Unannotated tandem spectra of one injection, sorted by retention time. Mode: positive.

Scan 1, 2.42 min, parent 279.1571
strong (>30%): 86.0656 120.0541
medium (5-30%): 69.0361 84.0497 103.0258 110.0436 121.0577 129.0767 136.0503 166.0643

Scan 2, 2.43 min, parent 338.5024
strong (>30%): 110.0436 120.0542 129.0767 147.0892 244.1501
medium (5-30%): 70.0316 84.0494 130.0609 143.0939 217.1160

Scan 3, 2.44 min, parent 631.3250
strong (>30%): 244.1140 631.3234
medium (5-30%): 129.0770 147.0530 227.0905 229.1384 245.1161 272.1216 369.1840 391.1903

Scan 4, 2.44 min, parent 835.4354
strong (>30%): 511.2484 835.4343
medium (5-30%): 155.0589 244.1137 414.1921 422.2334 512.2515 568.2713 569.2745 592.3080

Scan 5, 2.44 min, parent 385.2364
strong (>30%): 70.0314 127.0609 155.0589 215.1216
medium (5-30%): 86.0654 110.0433 120.0541 129.0769 169.1116 272.1470

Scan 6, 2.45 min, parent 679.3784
strong (>30%): 244.1142 341.1726 679.3773
medium (5-30%): 127.0612 155.0589 183.1291 226.1025 245.1162 342.1747 436.2499

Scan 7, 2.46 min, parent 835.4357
strong (>30%): 511.2484 835.4345
medium (5-30%): 127.0609 155.0590 244.1140 414.1924 422.2337 512.2515 568.2711 569.2744

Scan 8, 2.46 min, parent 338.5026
strong (>30%): 110.0435 120.0544 129.0766 147.0892 244.1503
medium (5-30%): 70.0316 84.0494 130.0609 159.0693 217.1160

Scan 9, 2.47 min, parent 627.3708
strong (>30%): 197.1096 217.1013 244.1139 312.1808 411.2537
medium (5-30%): 155.0589 183.1295 211.1266 318.1547 627.3688

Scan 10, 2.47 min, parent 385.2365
strong (>30%): 70.0316 86.0653 110.0435 120.0541 127.0611 129.0767 155.0589 215.1215
medium (5-30%): 136.0508 169.1122

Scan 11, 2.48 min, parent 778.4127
strong (>30%): 454.2250 511.2477 778.4122
medium (5-30%): 127.0609 155.0588 187.0880 357.1687 422.2332 455.2280 512.2502

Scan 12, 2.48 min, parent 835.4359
strong (>30%): 511.2482 835.4342
medium (5-30%): 127.0610 155.0590 244.1143 414.1920 422.2336 512.2512 553.2961 568.2712

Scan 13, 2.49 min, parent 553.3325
strong (>30%): 244.1138
medium (5-30%): 70.0316 147.0529 183.1291 211.1264 227.0862 245.1167 553.3316
weak (<5%): 130.0244 169.1121

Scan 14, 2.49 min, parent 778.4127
strong (>30%): 454.2243 511.2476 778.4117
medium (5-30%): 127.0608 155.0589 187.0881 357.1678 394.2380 422.2334 455.2272

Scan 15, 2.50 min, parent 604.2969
strong (>30%): 136.0511 169.1122 197.1095 227.0862 233.1125 261.1092 326.1609 360.1833 489.2302 604.2965

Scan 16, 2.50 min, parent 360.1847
strong (>30%): 70.0317 86.0656 110.0431 120.0543 129.0766 217.1163 229.1378
medium (5-30%): 84.0493 104.0242 116.0440

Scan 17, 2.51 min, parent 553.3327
strong (>30%): 244.1139
medium (5-30%): 70.0316 147.0529 183.1293 211.1264 227.0863 245.1169 553.3317
weak (<5%): 130.0244 169.1125

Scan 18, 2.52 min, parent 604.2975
strong (>30%): 136.0510 169.1125 197.1099 227.0863 233.1124 261.1096 326.1608 360.1828 489.2307 604.2974

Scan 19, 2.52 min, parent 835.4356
strong (>30%): 511.2481 835.4337
medium (5-30%): 127.0605 155.0587 244.1140 268.1157 414.1922 512.2509 553.2964 568.2703

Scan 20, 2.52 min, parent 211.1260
strong (>30%): 138.1034 154.0508 211.1257
medium (5-30%): 70.0316 86.0654 98.0306 114.0643 153.0430 155.1313 183.1295

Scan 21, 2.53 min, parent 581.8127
strong (>30%): 143.0938 155.0591 171.0551 183.1290 353.2097 411.7203 496.7578 497.2590 555.2870
medium (5-30%): 129.0767

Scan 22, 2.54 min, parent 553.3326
strong (>30%): 244.1139
medium (5-30%): 70.0315 130.0245 147.0529 169.1121 183.1292 211.1264 227.0863 245.1169 553.3318

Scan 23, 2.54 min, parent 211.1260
strong (>30%): 138.1033 154.0508
medium (5-30%): 70.0316 86.0656 98.0302 114.0642 153.0427 155.1311 183.1289 211.1258

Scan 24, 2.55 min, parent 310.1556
strong (>30%): 70.0318 120.0546 129.0769 147.0896 217.1161 244.1503
medium (5-30%): 84.0496 104.0244 130.0611 226.1383

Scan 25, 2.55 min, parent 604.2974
strong (>30%): 70.0313 129.0768 136.0512 155.0587 169.1120 197.1099 227.0867 233.1126 261.1093 326.1613

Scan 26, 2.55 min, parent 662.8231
strong (>30%): 110.0437 203.0845 231.0816 662.8227
medium (5-30%): 116.0436 245.0623 253.1151 346.1154 475.1628 605.2911

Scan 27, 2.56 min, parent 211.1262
strong (>30%): 70.0318 138.1032 154.0509 211.1262
medium (5-30%): 86.0656 98.0304 114.0642 153.0428 155.1317 183.1289

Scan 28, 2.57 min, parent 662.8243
strong (>30%): 110.0436 129.0767 155.0587 203.0843 231.0816 253.1153 326.1602 346.1160 662.8233
medium (5-30%): 116.0438

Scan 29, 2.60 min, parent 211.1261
strong (>30%): 70.0316 114.0640 138.1033 154.0513 183.1290 211.1264
medium (5-30%): 72.0113 98.0309 155.1319 166.1015

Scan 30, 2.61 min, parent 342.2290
strong (>30%): 70.0317 86.0655 183.1290 229.1383
medium (5-30%): 110.0435 120.0541 129.0768 187.1245 199.1618 230.1412

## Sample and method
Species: Paenibacillus
Instrument: impact HD
Material: bacterial culture extract
Treatment: no additive
Medium: Nutrient Broth
Time: 48 h
Project: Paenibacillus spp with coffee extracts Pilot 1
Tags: Paenibacillus, Coffee
MassIVE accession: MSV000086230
